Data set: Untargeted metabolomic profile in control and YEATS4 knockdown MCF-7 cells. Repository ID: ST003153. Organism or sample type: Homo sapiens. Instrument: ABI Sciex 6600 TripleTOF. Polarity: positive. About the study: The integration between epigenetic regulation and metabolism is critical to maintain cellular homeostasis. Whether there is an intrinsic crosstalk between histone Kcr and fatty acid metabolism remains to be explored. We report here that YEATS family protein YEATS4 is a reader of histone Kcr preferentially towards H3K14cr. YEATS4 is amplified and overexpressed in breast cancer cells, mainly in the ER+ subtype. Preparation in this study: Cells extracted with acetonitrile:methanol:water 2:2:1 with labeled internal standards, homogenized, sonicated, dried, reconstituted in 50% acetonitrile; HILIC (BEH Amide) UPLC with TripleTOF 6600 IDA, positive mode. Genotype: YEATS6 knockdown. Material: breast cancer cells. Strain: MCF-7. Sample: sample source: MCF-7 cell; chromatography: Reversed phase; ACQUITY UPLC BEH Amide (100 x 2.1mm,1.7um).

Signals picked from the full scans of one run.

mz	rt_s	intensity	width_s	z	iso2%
287.145	356	2.3e3	4	-	-
389.230	357	5.5e3	4	1	-
192.081	357	4.0e3	9	1	-
109.079	357	3.7e3	12	-	-
446.291	357	2.8e3	5	1	-
388.271	357	1.8e3	4	-	-
212.108	358	5.5e3	3	-	-
190.124	358	3.8e3	6	-	-
173.097	358	3.1e3	5	-	-
229.127	358	2.4e3	8	-	-
246.189	358	2.1e3	5	-	-
1156.500	358	1.9e3	3	1	-
327.178	358	1.7e3	5	-	-
228.083	358	1.5e3	3	-	-
749.428	358	1.4e3	3	1	-
257.100	358	7.4e3	4	-	-
123.059	358	7.4e3	12	-	-
136.066	358	4.3e3	10	-	-
882.946	358	1.8e3	4	2	-
361.154	358	1.4e3	9	-	-
381.097	358	1.4e3	11	-	-
704.223	359	1.9e3	4	-	-
250.996	359	1.9e3	10	-	-
176.134	359	1.8e3	5	-	-
439.161	359	1.5e3	3	-	-
277.108	359	1.5e3	5	-	-
82.054	360	3.2e3	5	-	-
536.164	360	2.9e3	4	-	-
200.047	360	2.5e3	4	-	-
422.122	360	1.6e3	15	-	-
83.063	361	1.5e4	5	-	-
93.047	361	8.2e3	5	1	-
95.063	361	6.3e3	5	-	-
81.047	361	4.0e3	6	-	-
368.106	361	1.9e3	4	-	-
138.107	361	1.8e3	5	-	-
194.039	361	1.4e3	4	-	-
467.156	361	1.4e4	4	1	5
483.130	361	7.8e3	4	1	-
979.975	361	1.5e3	4	-	-
108.058	361	1.4e3	4	-	-
699.981	361	1.4e3	3	-	-
118.090	362	1.3e4	7	-	-
464.136	362	8.0e3	3	-	-
380.165	362	6.0e3	5	-	-
457.161	362	5.0e3	3	-	-
816.477	362	3.8e3	3	3	-
616.219	362	3.7e3	3	-	-
816.308	362	3.0e3	6	3	-
100.078	362	2.4e3	4	-	-
979.576	362	2.0e3	5	-	-
721.252	363	5.1e3	5	-	-
714.277	363	4.9e3	5	1	-
756.349	363	2.0e3	4	-	-
874.331	363	1.8e3	4	-	-
962.393	363	1.5e4	3	1	-
283.122	363	1.1e4	6	-	-
261.614	363	6.8e3	4	-	-
189.092	363	6.6e3	4	-	-
618.743	363	3.8e3	3	-	-
699.259	363	3.5e3	4	1	-
749.802	363	3.3e3	3	-	-
978.363	363	3.0e3	3	1	40
640.201	363	2.7e3	4	-	-
469.119	363	2.2e3	4	-	-
338.060	363	2.0e3	3	-	-
1130.451	363	2.0e3	3	-	-
159.652	363	2.0e3	3	-	-
337.108	363	1.6e3	6	-	-
691.258	363	1.6e3	5	-	-
408.656	363	1.6e3	4	-	-
356.092	364	1.2e4	4	-	-
417.252	364	8.5e3	3	-	-
526.220	364	7.4e3	3	2	-
956.373	364	6.8e3	3	1	-
262.614	364	5.6e3	4	-	-
802.819	364	4.4e3	2	2	-
875.347	364	2.2e3	3	-	-
1124.430	364	2.1e3	4	-	-
103.799	364	2.0e3	3	-	-
378.076	364	2.0e3	6	-	-
627.203	364	2.0e3	5	-	-
606.240	364	1.6e3	5	-	-
798.829	364	1.6e3	3	-	-
830.824	364	1.6e3	3	-	-
418.130	364	1.6e3	4	-	-
824.302	364	1.6e3	5	-	-
662.766	365	1.4e4	3	2	-
534.208	365	1.4e4	3	-	-
802.320	365	1.3e4	4	1	-
361.226	365	1.1e4	3	1	-
1029.464	365	9.5e3	2	1	-
322.119	365	8.4e3	4	-	-
240.108	365	8.3e3	5	-	-
791.321	365	8.1e3	2	-	-
1067.424	365	7.6e3	3	1	-
673.764	365	7.1e3	3	2	-
746.797	365	5.2e3	3	2	-
125.004	365	5.1e3	4	-	-
199.042	365	4.7e3	3	-	-
780.332	365	4.4e3	4	-	-
919.878	365	3.4e3	2	-	-
818.290	365	2.5e3	3	-	-
870.318	365	2.2e3	3	-	-
801.320	365	2.0e3	4	-	-
306.101	365	2.0e3	6	-	-
483.207	365	1.6e3	4	-	-
302.088	365	1.6e3	3	-	-
537.722	365	1.2e4	3	-	-
654.776	365	9.7e3	3	2	-
619.214	365	8.8e3	4	1	-
898.311	365	6.0e3	4	-	-
940.395	365	5.8e3	4	-	-
1059.433	365	4.2e3	2	1	-
442.146	365	3.8e3	5	-	-
942.392	365	3.4e3	3	-	-
669.766	365	2.5e3	4	-	-
722.254	365	2.0e3	6	-	-
274.106	365	2.0e3	6	-	-
541.707	365	1.6e3	4	-	-
628.368	365	1.6e3	7	-	-
762.309	365	1.6e3	4	-	-
363.098	366	1.1e4	8	-	-
991.419	366	8.4e3	3	-	-
641.195	366	7.2e3	6	-	-
545.204	366	6.5e3	6	1	-
420.117	366	3.6e3	4	-	-
364.094	366	3.4e3	6	-	-
504.195	366	3.3e3	3	-	-
323.126	366	3.2e3	5	-	-
383.084	366	2.9e3	8	-	-
613.206	366	2.4e3	5	-	-
272.027	366	2.0e3	14	-	-
873.342	366	1.6e3	6	-	-
806.306	366	1.6e3	3	-	-
896.345	366	1.6e3	3	-	-
368.083	366	1.4e3	8	-	-
384.081	367	1.3e4	4	-	-
336.101	367	7.3e3	4	1	-
386.137	367	3.9e3	6	-	-
752.281	367	3.2e3	3	-	-
360.136	367	2.4e3	3	-	-
536.186	367	2.4e3	8	-	-
371.330	367	2.3e3	19	-	-
684.250	367	2.1e3	5	-	-
563.220	367	2.1e3	5	-	-
409.156	367	2.0e3	7	-	-
567.186	367	1.6e3	4	-	-
751.284	367	1.6e3	3	-	-
149.028	367	6.3e3	21	-	-
114.058	367	6.1e3	5	-	-
674.279	367	4.5e3	2	-	-
931.387	367	3.7e3	5	-	-
432.236	367	3.5e3	4	-	-
250.997	367	2.6e3	4	-	-
331.105	367	2.5e3	3	-	-
185.028	367	2.5e3	5	-	-
610.207	367	2.0e3	6	-	-
426.131	367	2.0e3	4	-	-
505.193	367	2.0e3	3	-	-
365.129	367	1.6e3	4	-	-
373.196	367	1.6e3	4	-	-
639.234	367	1.6e3	3	-	-
115.089	368	8.3e3	4	-	-
98.978	368	7.5e3	29	-	-
220.075	368	7.3e3	3	-	-
404.144	368	7.0e3	5	-	-
493.163	368	5.6e3	3	-	-
350.133	368	4.0e3	6	-	-
406.197	368	3.4e3	2	-	-
547.319	368	2.9e3	5	1	-
440.076	368	1.9e3	3	-	-
581.198	368	1.8e3	2	-	-
369.076	368	1.8e3	17	-	-
329.019	368	1.7e3	11	-	-
247.104	368	1.7e3	4	-	-
310.188	368	1.6e3	11	-	-
332.109	368	1.4e3	4	-	-
664.139	368	1.4e3	4	-	-
214.068	368	1.1e4	3	-	-
841.444	368	9.5e3	4	1	-
116.073	368	7.8e3	8	-	-
380.127	368	6.8e3	3	-	-
205.092	368	5.7e3	10	-	-
385.143	368	3.2e3	14	-	-
132.081	368	2.6e3	4	-	-
181.067	368	2.3e3	3	-	-
266.123	368	1.8e3	4	-	-
178.065	369	8.7e3	4	-	-
367.080	369	5.1e3	16	-	-
140.006	369	3.1e3	17	-	-
483.132	369	3.1e3	3	-	-
129.069	369	3.0e3	6	-	-
163.120	369	1.7e3	8	-	-
467.153	370	8.3e3	5	1	-
517.150	370	5.3e3	3	-	-
658.402	370	4.8e3	4	-	-
211.151	370	3.9e3	5	1	-
429.259	370	3.9e3	6	-	-
1107.663	370	2.3e3	4	1	-
